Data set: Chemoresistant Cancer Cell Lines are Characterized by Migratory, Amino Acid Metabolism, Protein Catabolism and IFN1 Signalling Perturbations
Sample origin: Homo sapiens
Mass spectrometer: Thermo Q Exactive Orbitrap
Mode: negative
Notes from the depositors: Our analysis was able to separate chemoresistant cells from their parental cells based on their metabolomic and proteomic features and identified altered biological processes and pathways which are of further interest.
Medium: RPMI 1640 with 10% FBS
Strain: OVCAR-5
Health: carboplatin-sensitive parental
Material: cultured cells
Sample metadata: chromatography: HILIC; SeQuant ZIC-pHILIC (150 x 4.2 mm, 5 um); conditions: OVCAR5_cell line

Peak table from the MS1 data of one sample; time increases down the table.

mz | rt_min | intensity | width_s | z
94.9804 | 4.02 | 9.6e5 | 32 | -
256.2503 | 4.02 | 4.9e5 | 4 | -
556.3240 | 4.04 | 1.3e6 | 24 | -
565.8447 | 4.12 | 2.6e6 | 11 | -
532.4296 | 4.12 | 2.0e6 | 10 | -
352.0031 | 4.13 | 2.6e6 | 11 | -
986.7404 | 4.13 | 2.2e6 | 4 | -
612.4538 | 4.13 | 2.0e6 | 8 | -
92.0675 | 4.13 | 1.6e6 | 11 | -
614.4509 | 4.15 | 2.5e6 | 11 | -
301.0453 | 4.15 | 2.4e6 | 13 | -
242.1750 | 4.15 | 2.4e6 | 5 | -
245.1557 | 4.16 | 2.7e6 | 11 | -
429.3028 | 4.19 | 2.8e6 | 12 | -
299.0475 | 4.19 | 2.7e6 | 13 | -
482.9068 | 4.19 | 1.8e6 | 7 | -
202.5972 | 4.21 | 2.2e6 | 7 | -
265.0698 | 4.21 | 1.7e6 | 5 | -
318.7235 | 4.22 | 2.6e6 | 21 | -
293.1756 | 4.22 | 2.1e6 | 24 | -
778.5590 | 4.24 | 1.5e6 | 12 | -
490.5952 | 4.25 | 2.3e6 | 24 | -
301.7672 | 4.25 | 1.8e6 | 17 | -
315.2902 | 4.27 | 1.3e6 | 8 | -
540.4145 | 4.27 | 7.9e5 | 19 | -
129.0920 | 4.28 | 1.8e6 | 5 | -
358.3037 | 4.28 | 1.2e6 | 8 | -
432.9873 | 4.28 | 7.4e5 | 9 | -
492.5936 | 4.30 | 2.6e6 | 24 | -
98.9666 | 4.30 | 5.4e5 | 31 | -
821.5729 | 4.31 | 2.3e6 | 39 | -
401.2900 | 4.31 | 1.3e6 | 20 | -
538.4143 | 4.31 | 6.0e5 | 14 | -
205.8670 | 4.31 | 5.5e5 | 26 | -
188.0751 | 4.33 | 1.7e6 | 7 | -
806.5922 | 4.33 | 1.6e6 | 44 | 1
848.5941 | 4.33 | 1.1e6 | 30 | -
373.2582 | 4.33 | 1.1e6 | 14 | -
568.4480 | 4.33 | 8.2e5 | 7 | -
392.6973 | 4.33 | 7.8e5 | 21 | -
201.0518 | 4.34 | 6.1e5 | 7 | -
98.9336 | 4.36 | 1.5e6 | 24 | -
561.5619 | 4.36 | 1.3e6 | 24 | -
542.3451 | 4.36 | 8.9e5 | 11 | -
556.3244 | 4.36 | 8.9e5 | 18 | -
265.0696 | 4.36 | 5.5e5 | 15 | -
200.9988 | 4.36 | 3.6e5 | 7 | -
334.0944 | 4.37 | 1.7e6 | 27 | -
257.2051 | 4.37 | 9.6e5 | 10 | -
336.3264 | 4.37 | 6.2e5 | 22 | -
381.2020 | 4.37 | 4.1e5 | 5 | -
294.7999 | 4.39 | 4.4e5 | 7 | -
819.5576 | 4.40 | 1.0e6 | 24 | -
156.0663 | 4.40 | 9.9e5 | 8 | -
313.7329 | 4.40 | 6.3e5 | 21 | -
559.5637 | 4.40 | 4.8e5 | 19 | -
94.0675 | 4.40 | 3.5e5 | 19 | -
374.7313 | 4.42 | 5.2e5 | 21 | -
169.0981 | 4.42 | 4.0e5 | 7 | -
587.2011 | 4.43 | 1.0e6 | 24 | -
581.5265 | 4.43 | 8.0e5 | 21 | -
201.0742 | 4.45 | 8.6e5 | 18 | -
654.4913 | 4.45 | 6.5e5 | 21 | -
678.4989 | 4.45 | 4.5e5 | 9 | -
100.9854 | 4.45 | 4.4e5 | 7 | -
301.7946 | 4.45 | 4.2e5 | 18 | -
92.0674 | 4.45 | 4.1e5 | 6 | -
107.9338 | 4.46 | 2.0e6 | 343 | -
563.5598 | 4.46 | 1.6e6 | 24 | -
452.3314 | 4.46 | 1.2e6 | 21 | -
565.5588 | 4.46 | 1.0e6 | 24 | -
96.9695 | 4.48 | 1.2e6 | 488 | -
289.1016 | 4.48 | 7.2e5 | 19 | -
832.6040 | 4.48 | 6.8e5 | 7 | -
650.4950 | 4.49 | 5.8e5 | 11 | -
352.0037 | 4.49 | 5.2e5 | 10 | -
202.6028 | 4.51 | 7.3e5 | 16 | -
496.5897 | 4.51 | 6.9e5 | 22 | -
201.0478 | 4.52 | 9.6e5 | 7 | -
488.5978 | 4.52 | 8.7e5 | 14 | -
201.2199 | 4.52 | 5.3e5 | 12 | -
390.6995 | 4.52 | 4.5e5 | 9 | -
379.0144 | 4.52 | 3.9e5 | 6 | -
223.1314 | 4.52 | 3.5e5 | 11 | -
202.5975 | 4.54 | 5.9e5 | 5 | -
279.0800 | 4.55 | 1.5e6 | 9 | -
201.2535 | 4.55 | 7.7e5 | 7 | -
171.1023 | 4.55 | 7.2e5 | 19 | -
567.5567 | 4.55 | 7.0e5 | 5 | -
199.7163 | 4.55 | 5.4e5 | 5 | -
381.2025 | 4.55 | 3.9e5 | 11 | -
404.6632 | 4.55 | 3.5e5 | 7 | -
793.5421 | 4.57 | 9.8e5 | 25 | -
742.5386 | 4.57 | 5.0e5 | 7 | -
579.5290 | 4.57 | 3.7e5 | 11 | -
478.6241 | 4.58 | 9.0e5 | 21 | -
652.4931 | 4.58 | 5.9e5 | 21 | -
330.2728 | 4.58 | 4.5e5 | 5 | -
874.6162 | 4.60 | 4.8e5 | 9 | -
174.0593 | 4.61 | 6.2e5 | 6 | -
